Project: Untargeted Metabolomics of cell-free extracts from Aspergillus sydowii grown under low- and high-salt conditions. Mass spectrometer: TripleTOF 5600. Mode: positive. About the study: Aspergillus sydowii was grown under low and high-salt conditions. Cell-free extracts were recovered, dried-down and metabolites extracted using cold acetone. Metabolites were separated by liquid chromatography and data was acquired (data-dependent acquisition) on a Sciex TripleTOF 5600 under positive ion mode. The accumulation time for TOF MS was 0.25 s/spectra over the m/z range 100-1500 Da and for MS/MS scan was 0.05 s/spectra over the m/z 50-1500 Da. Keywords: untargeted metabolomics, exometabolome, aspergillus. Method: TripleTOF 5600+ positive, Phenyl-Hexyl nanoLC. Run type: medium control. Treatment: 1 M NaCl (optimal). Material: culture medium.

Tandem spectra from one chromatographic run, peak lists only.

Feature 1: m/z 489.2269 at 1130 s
30-100%:
105.072, 441.088, 249.109, 337.252, 247.100, 383.151
10-30%:
443.122, 435.275, 249.127, 221.021, 119.044, 119.061
0-10%:
60.045, 137.060, 83.047

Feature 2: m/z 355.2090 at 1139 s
30-100%:
355.210, 309.257
10-30%:
266.997
0-10%:
337.253, 283.189, 319.237, 145.101, 73.049

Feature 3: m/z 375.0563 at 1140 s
30-100%:
359.070, 281.102
10-30%:
270.992, 268.996, 357.271, 291.197, 317.107, 270.002
0-10%:
283.051, 339.229, 357.073, 317.182, 256.241, 208.111, 318.180, 319.154, 343.106, 373.165, 331.173, 357.146, 293.193, 329.181, 133.068, 287.155, 75.046, 283.204, 357.167, 357.227

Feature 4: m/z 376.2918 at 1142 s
30-100%:
302.186, 293.187
10-30%:
358.249, 292.202, 209.127, 275.176

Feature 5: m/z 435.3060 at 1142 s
30-100%:
435.302, 376.263
10-30%:
60.059
0-10%:
358.262, 337.218

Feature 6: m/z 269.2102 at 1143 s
30-100%:
251.204, 181.125, 163.074
10-30%:
141.127, 135.079, 209.114, 233.185, 241.151, 205.187, 251.233, 251.177, 107.086
0-10%:
241.134, 215.182, 227.137, 223.136, 166.078, 67.052

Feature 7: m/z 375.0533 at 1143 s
30-100%:
359.068, 281.096, 373.163, 270.994, 373.176
10-30%:
357.072, 268.992, 357.236, 256.232, 187.005, 291.196, 241.063, 372.175, 113.058, 302.187, 297.246, 291.217
0-10%:
373.212, 337.217, 189.129, 259.079, 259.209, 343.115, 151.150, 274.070, 272.093, 269.991

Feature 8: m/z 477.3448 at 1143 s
30-100%:
376.256
10-30%:
102.094, 60.048, 431.179, 441.803
0-10%:
102.124, 441.784

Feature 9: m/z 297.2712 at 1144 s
30-100%:
279.232
10-30%:
261.221
0-10%:
243.211, 147.116, 99.081, 113.096, 163.148, 149.132

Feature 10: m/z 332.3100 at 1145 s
30-100%:
279.232
10-30%:
297.242, 332.315
0-10%:
261.220

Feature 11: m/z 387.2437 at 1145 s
30-100%:
331.130
10-30%:
105.070, 387.245
0-10%:
175.014, 275.067

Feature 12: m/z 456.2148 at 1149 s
30-100%:
238.063, 368.167
10-30%:
268.077, 456.218, 410.168
0-10%:
364.162, 270.276, 350.180, 398.254, 438.250, 350.147, 270.188, 353.207, 349.159

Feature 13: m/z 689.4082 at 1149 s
30-100%:
375.169
10-30%:
374.178
0-10%:
376.263, 398.254, 374.154, 337.227, 353.218, 373.187

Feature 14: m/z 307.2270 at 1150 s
30-100%:
217.141, 219.157, 265.198
10-30%:
247.187, 245.173
0-10%:
289.183, 91.055, 289.211

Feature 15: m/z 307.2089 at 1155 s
30-100%:
307.211, 217.139, 219.157, 265.196
10-30%:
245.168, 247.189
0-10%:
289.180, 91.056, 201.120, 291.178

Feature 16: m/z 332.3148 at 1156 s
30-100%:
279.232, 332.317
10-30%:
297.240
0-10%:
261.222, 185.117, 171.102, 284.297

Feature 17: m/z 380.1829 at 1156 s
30-100%:
380.180, 136.053
10-30%:
286.162
0-10%:
124.111, 218.130, 138.121, 162.070

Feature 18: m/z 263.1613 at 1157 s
30-100%:
263.158
10-30%:
139.037
0-10%:
217.079, 245.108, 123.042, 245.164, 222.154, 121.028, 57.069, 218.994, 217.132, 217.150, 199.078, 175.046, 181.106, 123.115, 135.085, 245.229, 219.168, 181.124

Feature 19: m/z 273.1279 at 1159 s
30-100%:
273.126
10-30%:
255.212
0-10%:
149.136, 199.150, 163.150, 159.112, 171.118, 215.172, 190.988, 177.162, 95.090, 135.114, 254.869, 231.212

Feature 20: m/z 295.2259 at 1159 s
30-100%:
277.216, 295.223, 221.116
10-30%:
239.128
0-10%:
193.123, 139.111, 171.103, 259.200, 241.193, 175.110, 147.116, 161.131, 249.220, 85.030, 151.110, 277.183

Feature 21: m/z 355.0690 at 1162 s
30-100%:
355.070, 266.999
10-30%:
256.225
0-10%:
172.131, 337.240, 73.050, 242.211, 159.117, 147.123, 281.054, 337.191, 245.144, 241.201, 319.227, 285.010, 337.164, 225.150, 272.883, 319.207, 309.162, 121.101, 339.041, 337.117, 337.277, 312.022, 301.236, 268.972, 284.250, 319.242, 161.131, 337.214, 335.044

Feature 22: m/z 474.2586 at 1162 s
30-100%:
60.058, 437.197
10-30%:
387.185, 414.257, 254.113, 60.083, 313.213
0-10%:
456.178

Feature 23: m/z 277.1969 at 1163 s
30-100%:
217.141, 219.155, 117.071
10-30%:
241.158, 259.180, 259.218
0-10%:
259.228, 171.111, 147.121, 75.027, 237.167, 221.149, 167.107, 163.111, 241.200, 235.160, 235.170, 160.952

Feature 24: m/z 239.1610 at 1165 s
30-100%:
239.160
10-30%:
221.159, 219.133
0-10%:
221.146, 193.041, 197.079, 151.034, 221.088, 203.185, 165.013, 151.084, 221.182, 219.158, 109.100, 197.090, 123.002

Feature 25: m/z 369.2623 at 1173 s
30-100%:
369.262
10-30%:
351.255
0-10%:
281.052, 352.191, 336.946, 333.196, 295.236, 351.191, 351.153, 351.306, 324.249, 315.227, 295.210, 149.136, 351.206, 137.093, 281.167, 279.051, 241.188, 224.155, 239.129, 147.064, 123.087

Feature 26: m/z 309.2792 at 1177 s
30-100%:
291.194
10-30%:
221.152, 273.183, 219.142, 309.278, 149.131
0-10%:
267.197, 263.195, 291.264, 217.139, 249.181, 125.094, 251.161, 167.140, 263.210, 95.087, 223.128

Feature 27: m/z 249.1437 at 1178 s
30-100%:
249.143
10-30%:
179.050, 207.084, 181.066
0-10%:
231.120, 161.097, 231.139, 105.036, 169.078, 135.115, 137.061, 231.166, 177.080, 157.110, 203.181, 157.037, 117.061, 231.219, 97.102, 211.064, 91.052, 189.183, 171.048, 165.076, 165.127, 151.061

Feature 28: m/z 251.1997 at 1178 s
30-100%:
233.136
10-30%:
195.102
0-10%:
139.038, 75.027, 129.072

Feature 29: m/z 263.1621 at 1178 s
30-100%:
263.161
10-30%:
139.038, 217.148, 245.156
0-10%:
105.030, 217.072, 207.104, 220.139, 147.083, 189.131, 217.172, 235.197, 123.047, 143.088, 199.075, 228.089, 222.153, 121.029, 245.112, 234.190, 221.121, 218.106, 175.076, 175.108, 173.086, 81.069, 121.020, 245.062, 245.219, 245.241, 184.062, 157.034

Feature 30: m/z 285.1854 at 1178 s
30-100%:
267.179, 285.187
10-30%:
249.181, 225.119, 239.159, 227.163, 225.132, 155.074
0-10%:
85.069, 267.127, 267.205, 177.119, 215.090, 221.191, 160.980, 224.118, 179.135, 136.120

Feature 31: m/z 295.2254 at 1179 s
30-100%:
277.212, 295.223
10-30%:
259.203
0-10%:
241.198, 125.100, 171.101, 175.144, 135.080, 277.169, 139.116, 107.082

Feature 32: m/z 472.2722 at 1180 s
30-100%:
472.269, 120.057
10-30%:
202.136
0-10%:
146.073, 304.226, 270.281, 454.248, 372.122, 362.145, 271.134, 123.118

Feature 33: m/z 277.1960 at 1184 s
30-100%:
217.139, 219.155
10-30%:
117.072, 247.217
0-10%:
75.025, 237.171, 235.168, 91.056

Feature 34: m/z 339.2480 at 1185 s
30-100%:
339.249
10-30%:
251.157, 283.148
0-10%:
277.177, 295.176, 227.085, 321.198, 281.153, 285.182, 221.128, 211.152, 293.201, 270.320, 321.218, 321.236, 303.216, 303.230, 133.102, 295.197, 253.140, 95.087, 183.053

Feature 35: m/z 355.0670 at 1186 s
30-100%:
337.251, 267.001
10-30%:
319.235, 337.173, 281.049
0-10%:
255.169, 213.160, 267.023, 227.177, 103.075, 223.144, 73.047, 217.155, 319.251, 211.150, 319.201, 309.150, 295.194, 285.185

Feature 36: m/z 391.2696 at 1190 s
30-100%:
113.059, 149.021, 145.119, 257.218
10-30%:
303.138, 333.198, 87.082, 303.226, 203.166, 373.221, 358.069, 285.256, 141.091, 69.072, 261.211, 373.137, 373.267
0-10%:
285.246, 59.051, 355.206, 333.229, 119.087, 171.121, 167.042, 290.067, 71.088, 279.166, 257.194, 367.165, 157.104, 141.107, 303.237, 279.151

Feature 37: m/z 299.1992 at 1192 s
30-100%:
253.196, 283.048
10-30%:
211.148, 281.050, 187.001
0-10%:
130.940, 245.229, 105.033, 281.241, 263.203, 135.078, 263.237, 257.244, 261.114, 281.185, 223.147, 129.055, 281.254, 267.017, 173.146, 267.026, 165.076, 281.207

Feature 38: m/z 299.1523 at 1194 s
30-100%:
283.049, 281.247, 253.196
10-30%:
135.081, 281.049, 187.005, 263.233, 129.056
0-10%:
263.201, 263.246, 253.253, 281.189, 245.224, 165.077, 257.257, 235.225, 257.240, 282.180, 267.017, 147.116, 69.034, 211.148

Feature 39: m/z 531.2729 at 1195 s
30-100%:
119.086
10-30%:
133.065, 531.267, 411.181
0-10%:
263.131, 235.150, 217.125, 243.100

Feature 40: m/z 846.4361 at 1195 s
30-100%:
415.211, 119.086
10-30%:
281.140, 135.081
